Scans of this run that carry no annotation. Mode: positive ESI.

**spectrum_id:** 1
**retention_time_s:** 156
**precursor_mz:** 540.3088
* 183.1114	21
* 195.1160	10
* 200.1396	35
* 201.1403	11
* 215.1376	100
* 216.1410	14
* 228.1363	24
* 229.1295	10
* 267.0987	8
* 308.1974	8
* 316.1779	7
* 357.1405	8
* 409.2445	12
* 417.7408	18
* 418.2296	11
* 418.7382	12
* 497.1674	11
* 537.3082	9

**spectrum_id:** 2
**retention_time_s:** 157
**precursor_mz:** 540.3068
* 155.1191	17
* 182.9934	9
* 200.1411	53
* 215.1397	100
* 228.1331	13
* 229.1550	16
* 288.9453	9
* 303.1210	10
* 316.1805	13
* 330.0710	9
* 359.2059	11
* 391.2313	11
* 410.9398	9
* 417.7337	12
* 497.1678	13
* 498.4851	13
* 507.5003	11
* 537.3012	10

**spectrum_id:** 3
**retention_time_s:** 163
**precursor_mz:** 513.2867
* 120.0771	19
* 121.0815	13
* 126.0532	18
* 171.1481	29
* 197.1251	25
* 199.1425	17
* 217.1387	27
* 245.1136	100
* 292.6812	15
* 297.0338	12
* 308.0399	12
* 318.1830	15
* 319.0507	23
* 340.9866	10
* 342.1801	13
* 343.1751	15
* 386.0226	12
* 455.2758	15

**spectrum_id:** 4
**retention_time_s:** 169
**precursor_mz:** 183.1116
* 97.9650	13
* 111.0433	15
* 113.9623	16
* 114.9689	24
* 117.0070	14
* 131.9721	17
* 139.0742	14
* 141.0258	14
* 141.9576	26
* 143.0850	19
* 155.1148	49
* 159.9660	66
* 161.0992	39
* 161.9752	20
* 164.0676	17
* 165.1073	15
* 165.1324	15
* 183.1123	100

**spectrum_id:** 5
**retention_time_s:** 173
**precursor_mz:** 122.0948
* 79.0530	14
* 80.0493	7
* 97.0358	9
* 103.0511	13
* 105.0189	9
* 105.0692	100
* 106.9598	8
* 106.9964	3
* 108.0255	7
* 122.0972	29

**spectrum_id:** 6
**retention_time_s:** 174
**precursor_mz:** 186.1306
* 84.9583	35
* 86.0941	23
* 109.9922	20
* 111.0634	21
* 115.0531	20
* 117.0722	27
* 121.0785	21
* 145.1059	35
* 152.0726	43
* 155.1245	21
* 161.0708	35
* 163.1153	100
* 164.0746	23
* 164.1070	27
* 170.0763	25
* 181.1324	29
* 184.0871	22
* 186.1267	20

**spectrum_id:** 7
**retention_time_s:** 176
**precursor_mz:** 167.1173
* 84.9590	62
* 86.9541	7
* 103.9796	10
* 112.1141	8
* 117.0419	10
* 121.1026	13
* 125.0601	12
* 125.9893	19
* 126.9894	10
* 128.9482	7
* 138.0894	9
* 139.1217	41
* 143.9970	18
* 151.0843	10
* 163.0608	10
* 164.0751	18
* 165.0596	13
* 167.1200	100

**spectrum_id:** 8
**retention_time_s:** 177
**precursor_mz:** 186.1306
* 83.0716	13
* 86.0961	29
* 114.0938	27
* 117.0710	15
* 124.0333	16
* 126.9686	13
* 127.0948	25
* 138.9898	13
* 145.1054	31
* 145.1263	15
* 145.9276	14
* 146.9583	14
* 152.0647	16
* 163.1140	100
* 164.0736	18
* 175.0760	21
* 179.9947	16
* 184.0854	13

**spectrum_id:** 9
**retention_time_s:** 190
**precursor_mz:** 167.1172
* 84.9582	48
* 85.9618	9
* 98.0601	7
* 120.0795	8
* 125.9886	7
* 133.0740	8
* 134.0811	7
* 139.0921	5
* 139.1234	11
* 141.1361	9
* 143.0492	15
* 143.9971	35
* 149.1086	8
* 162.0066	9
* 167.1151	100

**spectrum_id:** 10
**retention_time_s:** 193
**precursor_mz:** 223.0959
* 86.0964	13
* 105.0765	6
* 134.0531	7
* 147.0849	4
* 149.0227	100
* 150.0273	13
* 159.9644	13
* 167.0331	10
* 202.0574	7
* 215.0172	11

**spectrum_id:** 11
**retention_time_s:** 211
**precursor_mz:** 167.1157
* 84.9555	26
* 86.9639	11
* 93.0322	8
* 98.0579	8
* 109.0733	9
* 110.9984	12
* 115.0242	12
* 120.9746	10
* 124.0332	13
* 125.9828	11
* 139.1236	26
* 141.9807	12
* 143.9941	54
* 151.0379	7
* 152.0386	7
* 156.9597	7
* 162.0039	11
* 167.1165	100

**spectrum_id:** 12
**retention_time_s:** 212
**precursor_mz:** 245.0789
* 98.0582	29
* 120.0585	16
* 120.0789	100
* 154.0748	69
* 155.0759	17
* 156.0328	21
* 156.1145	15
* 173.0166	20
* 173.1152	24
* 211.1461	13
* 212.0457	19
* 216.0285	23
* 216.9643	25
* 221.0166	24
* 223.1532	23
* 233.1338	11
* 234.9064	15
* 235.1030	13

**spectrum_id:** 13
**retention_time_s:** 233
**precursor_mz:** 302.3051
* 85.0797	53
* 88.0751	100
* 106.0849	94
* 111.1164	56
* 172.1180	56
* 189.0089	84
* 196.0577	41
* 210.0901	84
* 210.9624	78
* 226.2181	69
* 242.0798	81
* 256.9359	88
* 257.0831	72
* 261.0254	47
* 279.9572	34
* 289.1063	53
* 295.3694	88

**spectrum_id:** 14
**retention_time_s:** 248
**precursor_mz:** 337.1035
* 81.0676	5
* 101.1093	7
* 122.0372	5
* 131.0027	7
* 182.1075	8
* 184.1626	7
* 184.9857	7
* 197.1300	5
* 226.1091	11
* 245.0242	5
* 280.9358	7
* 286.1169	6
* 290.1238	5
* 303.0694	5
* 317.0550	5
* 319.0889	5
* 331.1158	14
* 337.1058	100

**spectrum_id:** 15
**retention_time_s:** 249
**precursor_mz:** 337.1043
* 74.9307	4
* 84.9586	6
* 130.0498	3
* 149.0106	4
* 151.0931	4
* 168.9767	5
* 191.1712	8
* 239.1386	4
* 251.0436	3
* 268.9300	4
* 279.0505	3
* 303.2348	4
* 311.0719	5
* 315.0586	7
* 324.0926	4
* 331.1178	11
* 332.1564	3
* 337.1054	100

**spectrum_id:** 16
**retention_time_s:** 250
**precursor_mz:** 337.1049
* 86.0937	6
* 100.0735	7
* 112.9524	9
* 114.1007	9
* 143.9540	9
* 158.0216	7
* 165.1289	8
* 166.9784	8
* 170.1449	6
* 197.1265	6
* 279.1813	6
* 289.0708	6
* 299.0603	6
* 303.2684	10
* 316.0699	7
* 331.1110	20
* 331.1383	9
* 337.1063	100

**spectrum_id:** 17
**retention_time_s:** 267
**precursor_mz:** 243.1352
* 115.9995	5
* 118.9151	5
* 120.0829	6
* 121.0761	10
* 139.1314	7
* 152.0961	7
* 170.9984	5
* 178.9982	8
* 180.1306	8
* 186.0134	7
* 188.0532	5
* 197.1213	5
* 198.0134	7
* 211.1464	5
* 215.1061	6
* 231.0978	6
* 239.0623	6
* 243.1349	100

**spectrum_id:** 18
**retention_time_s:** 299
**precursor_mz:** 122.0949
* 79.0517	26
* 90.9462	5
* 103.0498	12
* 105.0682	100
* 106.0809	13
* 107.0281	11
* 122.0960	32

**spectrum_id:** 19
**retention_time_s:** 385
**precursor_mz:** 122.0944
* 105.0693	100
* 106.0768	15
* 108.0101	7
* 110.0101	12
* 122.0980	32

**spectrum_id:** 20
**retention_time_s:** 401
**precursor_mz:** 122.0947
* 79.0462	5
* 98.9474	15
* 105.0699	100
* 122.0968	9

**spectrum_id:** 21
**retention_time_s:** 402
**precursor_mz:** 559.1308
* 91.0555	2
* 93.0507	2
* 183.1086	2
* 223.0652	4
* 224.0596	2
* 225.0394	2
* 225.0650	2
* 227.0592	2
* 285.0104	2
* 301.2101	2
* 355.0727	3
* 357.0635	5
* 358.0714	3
* 372.0988	2
* 373.0944	2
* 374.0958	3
* 512.5616	2
* 559.1309	100

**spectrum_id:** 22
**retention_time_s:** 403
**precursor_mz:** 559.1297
* 87.0443	7
* 132.9850	6
* 165.9254	7
* 223.0634	10
* 230.1126	6
* 251.0883	6
* 275.1241	6
* 287.0041	8
* 299.0685	7
* 300.0597	6
* 301.2154	10
* 332.2345	9
* 348.0046	7
* 373.0896	8
* 385.9260	7
* 413.2699	6
* 514.9184	6
* 559.1333	100

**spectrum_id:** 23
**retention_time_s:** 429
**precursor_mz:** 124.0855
* 83.0599	8
* 106.0301	10
* 119.9544	10
* 124.0851	100

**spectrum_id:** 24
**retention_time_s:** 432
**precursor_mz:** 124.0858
* 105.0713	8
* 124.0860	100

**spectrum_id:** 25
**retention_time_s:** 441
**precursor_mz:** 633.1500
* 149.0437	5
* 207.0311	4
* 209.0036	4
* 215.9988	3
* 223.0574	4
* 225.0412	7
* 226.0491	7
* 228.0379	5
* 266.9978	7
* 268.9956	5
* 288.0085	6
* 298.0850	5
* 299.0624	11
* 357.0707	7
* 374.0970	3
* 429.0733	3
* 431.0798	3
* 633.1482	100

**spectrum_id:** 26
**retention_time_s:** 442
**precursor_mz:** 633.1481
* 223.0610	7
* 224.0659	4
* 225.0453	5
* 227.0266	2
* 237.1115	2
* 266.9967	3
* 284.0215	2
* 285.0085	3
* 298.0794	2
* 299.0655	2
* 300.0562	2
* 357.0701	7
* 359.0339	3
* 371.0959	4
* 373.0963	5
* 431.0791	2
* 592.9899	2
* 633.1487	100

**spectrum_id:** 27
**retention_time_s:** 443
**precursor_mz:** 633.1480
* 164.9302	10
* 184.8908	9
* 207.0307	10
* 236.9447	9
* 280.8185	8
* 307.2731	8
* 319.0573	7
* 325.0600	12
* 326.2484	10
* 344.9985	7
* 357.0584	7
* 358.1278	14
* 371.1030	14
* 430.0711	9
* 449.1103	8
* 494.9967	9
* 629.5182	9
* 633.1490	100

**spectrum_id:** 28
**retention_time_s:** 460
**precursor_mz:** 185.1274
* 82.0533	11
* 86.0937	12
* 112.1117	9
* 114.0867	12
* 114.9452	9
* 115.9643	9
* 117.9757	29
* 140.1102	9
* 143.9663	7
* 150.9475	11
* 155.9780	10
* 160.9531	10
* 161.9700	17
* 163.1156	10
* 163.9803	15
* 181.9703	8
* 185.1286	100

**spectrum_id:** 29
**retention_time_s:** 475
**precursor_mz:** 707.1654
* 223.0623	4
* 224.0501	3
* 224.0760	3
* 225.0411	7
* 267.0096	3
* 269.0061	3
* 282.0575	4
* 287.0251	3
* 299.0680	5
* 300.0632	5
* 301.0645	5
* 356.0706	8
* 371.1030	6
* 372.0988	7
* 373.1002	7
* 446.1106	4
* 447.1138	4
* 707.1680	100

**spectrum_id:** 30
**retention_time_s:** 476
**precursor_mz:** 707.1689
* 223.0667	7
* 227.0404	3
* 285.0069	3
* 297.0726	2
* 298.0843	2
* 299.0606	6
* 301.0651	3
* 357.0621	3
* 358.0641	3
* 360.0234	3
* 371.0966	4
* 372.0960	7
* 373.0987	12
* 430.0977	4
* 431.0881	4
* 445.1474	3
* 705.4758	3
* 707.1675	100

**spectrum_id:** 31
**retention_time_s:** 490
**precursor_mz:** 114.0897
* 81.0550	10
* 90.0006	8
* 90.9440	7
* 90.9973	10
* 99.0018	13
* 100.0048	8
* 105.0406	7
* 106.9490	7
* 108.0153	14
* 109.0120	10
* 114.0879	100

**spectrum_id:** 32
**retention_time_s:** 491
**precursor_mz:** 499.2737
* 121.0084	8
* 122.0783	5
* 185.0426	8
* 205.0704	9
* 211.1408	9
* 242.8378	4
* 246.8167	7
* 252.1323	10
* 284.8049	9
* 286.8148	12
* 286.8568	7
* 304.6828	6
* 365.1649	6
* 394.7468	7
* 450.3099	7
* 466.2716	9
* 496.3218	7
* 499.2727	100

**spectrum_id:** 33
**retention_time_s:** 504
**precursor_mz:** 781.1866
* 167.0557	5
* 224.0651	7
* 225.0427	11
* 268.0030	5
* 285.0142	9
* 298.0882	6
* 299.0707	7
* 300.0640	10
* 355.0664	9
* 356.0726	13
* 357.0714	5
* 371.1024	16
* 372.1035	11
* 373.0947	11
* 431.0824	5
* 446.1270	9
* 447.1206	6
* 781.1878	100

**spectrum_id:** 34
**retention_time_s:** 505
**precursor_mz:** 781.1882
* 223.0640	5
* 225.0442	11
* 226.0421	4
* 297.0859	9
* 299.0637	14
* 300.0628	7
* 355.0702	7
* 357.0637	4
* 361.0241	5
* 371.1039	12
* 372.1025	7
* 373.1058	8
* 431.0843	7
* 445.1322	3
* 446.1227	6
* 447.1130	6
* 505.1058	4
* 781.1873	100

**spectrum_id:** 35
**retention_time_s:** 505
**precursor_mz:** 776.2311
* 167.0550	26
* 223.0629	28
* 225.0412	58
* 227.0231	17
* 283.0286	17
* 285.0182	17
* 297.0828	30
* 299.0605	99
* 300.0616	23
* 355.0659	43
* 356.0650	17
* 359.0266	26
* 371.0977	100
* 372.1042	47
* 373.1045	17
* 445.1242	32
* 446.1187	20
* 503.1113	24

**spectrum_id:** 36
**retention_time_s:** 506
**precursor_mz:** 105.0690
* 79.0527	20
* 105.0687	100

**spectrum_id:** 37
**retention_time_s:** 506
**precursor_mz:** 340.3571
* 85.0998	8
* 88.0737	5
* 96.0849	6
* 133.0848	12
* 148.9620	7
* 156.1403	10
* 157.0501	5
* 177.0587	12
* 220.8808	6
* 240.2336	7
* 303.3007	9
* 320.2351	5
* 322.8987	4
* 325.2901	7
* 338.3438	16
* 340.3570	100

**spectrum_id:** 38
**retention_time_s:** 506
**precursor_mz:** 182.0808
* 121.0699	11
* 153.1380	22
* 156.0654	6
* 164.0698	49
* 165.0951	7
* 178.9540	7
* 180.0670	14
* 182.0830	100

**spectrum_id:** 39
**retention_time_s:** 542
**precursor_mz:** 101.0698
* 98.0025	21
* 101.0702	100

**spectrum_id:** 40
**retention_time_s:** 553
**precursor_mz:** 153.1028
* 107.0726	11
* 110.0594	7
* 122.0812	11
* 134.0593	9
* 134.0797	10
* 135.0908	8
* 153.1042	100

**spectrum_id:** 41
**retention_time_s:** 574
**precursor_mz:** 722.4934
* 251.0420	12
* 327.0802	36
* 383.1378	11
* 383.1492	14
* 439.2022	36
* 440.2108	6
* 495.2703	85
* 496.2723	22
* 497.2626	7
* 551.3425	14
* 552.3405	9
* 607.3884	38
* 663.4557	89
* 664.4656	51
* 665.4659	17
* 685.4380	100
* 686.4433	26
* 687.4318	9

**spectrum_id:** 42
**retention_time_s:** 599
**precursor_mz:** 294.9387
* 83.0889	15
* 90.9775	69
* 153.1602	9
* 158.9639	100
* 162.0766	11
* 172.0876	12
* 179.0889	17
* 194.0103	11
* 213.1019	13
* 226.9281	17
* 227.9881	11
* 233.1270	13
* 237.0903	12
* 254.2852	11
* 279.0737	12
* 279.1257	11
* 280.1334	11
* 293.2080	11

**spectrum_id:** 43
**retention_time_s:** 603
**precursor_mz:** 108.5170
* 77.9969	7
* 83.0069	3
* 86.0048	7
* 87.0026	100
* 88.0022	24
* 89.0028	6
* 90.8654	3
* 95.0120	4
* 96.0088	81
* 97.0094	45
* 97.1069	3
* 98.0098	10
* 99.0142	3
* 99.9486	5
* 100.0138	7
* 105.0135	6
* 106.0143	31
* 107.0111	3

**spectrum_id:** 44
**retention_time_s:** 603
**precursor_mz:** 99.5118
* 74.9361	4
* 78.9970	2
* 87.0036	4
* 88.0035	39
* 88.0241	2
* 89.0015	9
* 96.0073	4
* 97.0092	100
* 98.0063	22

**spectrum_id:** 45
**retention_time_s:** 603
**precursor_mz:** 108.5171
* 77.9965	6
* 86.0057	6
* 87.0037	100
* 88.0029	3
* 95.0105	3
* 96.0088	72
* 97.0094	6
* 98.0140	8
* 99.0124	3
* 105.0129	9
* 106.0143	7

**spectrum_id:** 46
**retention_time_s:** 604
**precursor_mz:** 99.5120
* 74.9372	3
* 76.9332	3
* 77.9989	8
* 79.0173	6
* 87.0049	53
* 88.0034	61
* 89.0019	10
* 90.9475	8
* 92.9494	4
* 92.9975	3
* 96.0081	44
* 97.0091	100
* 97.0468	4
* 97.0876	3
* 98.0080	20

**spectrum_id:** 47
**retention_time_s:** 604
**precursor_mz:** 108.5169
* 77.9983	9
* 86.0048	5
* 87.0032	100
* 90.9471	2
* 95.0116	3
* 96.0081	79
* 97.0061	3
* 99.9477	3
* 105.0134	10

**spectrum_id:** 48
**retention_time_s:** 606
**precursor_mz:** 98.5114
* 77.9979	12
* 86.0051	5
* 87.0031	100
* 88.0033	2
* 88.0221	4
* 90.9457	4
* 95.0122	4
* 96.0087	86
* 97.0090	7

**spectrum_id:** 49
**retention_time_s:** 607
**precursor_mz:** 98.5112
* 77.9980	11
* 86.0055	4
* 87.0031	97
* 88.0046	4
* 90.9458	7
* 95.0116	4
* 96.0084	100
* 97.0081	6

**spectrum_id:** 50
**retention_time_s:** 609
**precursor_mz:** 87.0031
* 84.0133	9
* 87.0045	100

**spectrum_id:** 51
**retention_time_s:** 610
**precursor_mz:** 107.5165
* 76.9998	34
* 86.0056	100
* 86.0242	13
* 86.0790	7
* 87.0038	38
* 88.9356	12
* 91.0482	8
* 95.0123	94
* 96.0100	58

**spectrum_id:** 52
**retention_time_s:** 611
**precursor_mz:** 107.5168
* 77.0028	14
* 85.0063	9
* 86.0053	47
* 86.0527	12
* 87.0013	33
* 88.9314	17
* 93.0154	11
* 95.0112	100
* 96.0094	24
* 97.9557	15
* 101.9391	11

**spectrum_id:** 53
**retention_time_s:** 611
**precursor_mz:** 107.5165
* 77.0072	7
* 82.0001	5
* 86.0049	100
* 87.0044	28
* 88.0053	7
* 88.9280	9
* 93.0215	6
* 95.0105	97
* 96.0090	22
* 97.0083	5
* 97.9490	4
* 98.0081	5
* 99.0103	5
* 104.0154	10
* 105.0117	11
* 106.0128	4

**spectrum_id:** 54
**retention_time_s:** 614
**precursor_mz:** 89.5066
* 77.9983	4
* 86.0066	6
* 87.0034	100
* 87.0779	2

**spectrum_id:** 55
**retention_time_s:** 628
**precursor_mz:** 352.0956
* 91.9813	8
* 122.9878	11
* 133.0828	10
* 140.1370	10
* 169.0089	9
* 193.8629	12
* 199.9996	8
* 209.0040	9
* 211.1278	11
* 215.0342	8
* 223.9053	12
* 254.0692	9
* 287.0460	9
* 294.1270	11
* 304.0397	9
* 325.8428	9
* 329.0806	100
* 330.0840	18

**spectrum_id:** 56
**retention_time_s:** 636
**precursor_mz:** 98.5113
* 77.9972	14
* 87.0027	100
* 90.9455	14
* 96.0085	45
* 97.0072	6

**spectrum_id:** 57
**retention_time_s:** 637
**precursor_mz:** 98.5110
* 77.9964	6
* 82.9940	6
* 87.0032	78
* 96.0079	100
* 97.0081	7

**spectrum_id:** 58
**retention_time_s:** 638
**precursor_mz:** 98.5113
* 77.9928	17
* 81.9970	11
* 87.0030	100
* 90.9449	7
* 96.0089	69

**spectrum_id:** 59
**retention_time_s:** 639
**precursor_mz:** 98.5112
* 86.0023	14
* 87.0035	100
* 88.0217	16
* 96.0084	98

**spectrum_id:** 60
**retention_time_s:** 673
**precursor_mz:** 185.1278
* 86.0980	30
* 115.0394	16
* 140.1055	37
* 141.9576	20
* 143.0599	24
* 151.0432	15
* 152.0639	19
* 157.1356	36
* 159.9642	20
* 161.0703	19
* 161.9592	17
* 163.9507	27
* 164.9822	22
* 167.0707	15
* 169.1059	20
* 176.0632	21
* 181.9483	20
* 185.1305	100

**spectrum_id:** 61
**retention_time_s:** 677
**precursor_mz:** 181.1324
* 97.0746	22
* 98.9866	10
* 111.0922	12
* 120.0468	10
* 122.0783	18
* 129.9581	10
* 135.0885	11
* 138.0709	24
* 140.1227	11
* 144.0465	14
* 147.0803	12
* 153.1408	53
* 154.9954	14
* 159.9666	55
* 164.0690	11
* 165.0893	14
* 177.0011	12
* 181.1307	100

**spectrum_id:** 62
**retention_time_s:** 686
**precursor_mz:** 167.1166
* 84.9590	29
* 109.0727	12
* 116.9849	9
* 125.0741	22
* 125.9843	7
* 139.1221	36
* 140.1260	13
* 143.9981	8
* 149.1072	12
* 167.1147	100

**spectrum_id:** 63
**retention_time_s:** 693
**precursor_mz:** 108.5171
* 86.0069	19
* 87.0035	92
* 96.0075	100
* 104.0166	12
* 105.0163	15

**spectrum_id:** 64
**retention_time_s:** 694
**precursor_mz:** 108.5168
* 77.9989	28
* 87.0037	100
* 88.0049	10
* 95.0075	15
* 96.0084	95
* 98.0128	12
* 99.0121	16
* 99.9502	11

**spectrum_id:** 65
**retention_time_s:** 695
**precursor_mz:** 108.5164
* 77.9966	44
* 87.0026	100
* 96.0075	73
* 99.9529	7

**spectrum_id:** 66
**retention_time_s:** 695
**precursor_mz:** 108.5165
* 87.0020	100
* 96.0085	94
* 97.0081	9

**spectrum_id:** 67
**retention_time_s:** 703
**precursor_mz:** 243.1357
* 104.0559	5
* 111.1180	6
* 115.0424	9
* 120.0760	11
* 133.0191	9
* 154.0771	7
* 155.0778	7
* 196.0381	6
* 217.1275	11
* 221.1513	13
* 231.1029	7
* 231.1677	5
* 243.1375	100

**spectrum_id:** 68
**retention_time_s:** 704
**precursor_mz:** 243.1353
* 98.0594	9
* 107.0904	9
* 120.0798	20
* 172.1049	8
* 181.1185	7
* 182.0957	11
* 198.9632	8
* 211.1467	8
* 217.0398	10
* 217.1410	15
* 226.1299	8
* 228.1216	8
* 243.1360	100

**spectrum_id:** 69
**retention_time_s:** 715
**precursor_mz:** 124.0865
* 92.9436	10
* 106.0699	8
* 124.0890	100

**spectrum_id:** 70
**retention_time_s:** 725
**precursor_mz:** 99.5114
* 87.0029	10
* 88.0030	36
* 97.0095	100
* 98.0078	20

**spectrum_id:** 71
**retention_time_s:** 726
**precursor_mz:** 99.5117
* 78.9968	14
* 84.9337	2
* 88.0036	26
* 92.9434	5
* 97.0087	100
* 97.1031	6
* 98.0061	7

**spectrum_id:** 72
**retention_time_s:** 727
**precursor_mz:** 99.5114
* 78.9976	6
* 86.9978	7
* 88.0041	41
* 89.0006	15
* 96.0088	6
* 97.0088	100
* 98.0070	16

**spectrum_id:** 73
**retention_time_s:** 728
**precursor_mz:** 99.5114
* 78.9988	15
* 87.0051	14
* 88.0027	12
* 88.0583	6
* 88.9981	7
* 91.0013	6
* 96.0093	6
* 97.0082	100
* 98.0054	18

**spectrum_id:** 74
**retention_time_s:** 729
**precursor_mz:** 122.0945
* 90.9477	10
* 98.9970	17
* 105.0686	100

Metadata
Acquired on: maXis 4G
Run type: blank
Title: AMG Bloom Attack
Tags: bacteria, cultures, bloom
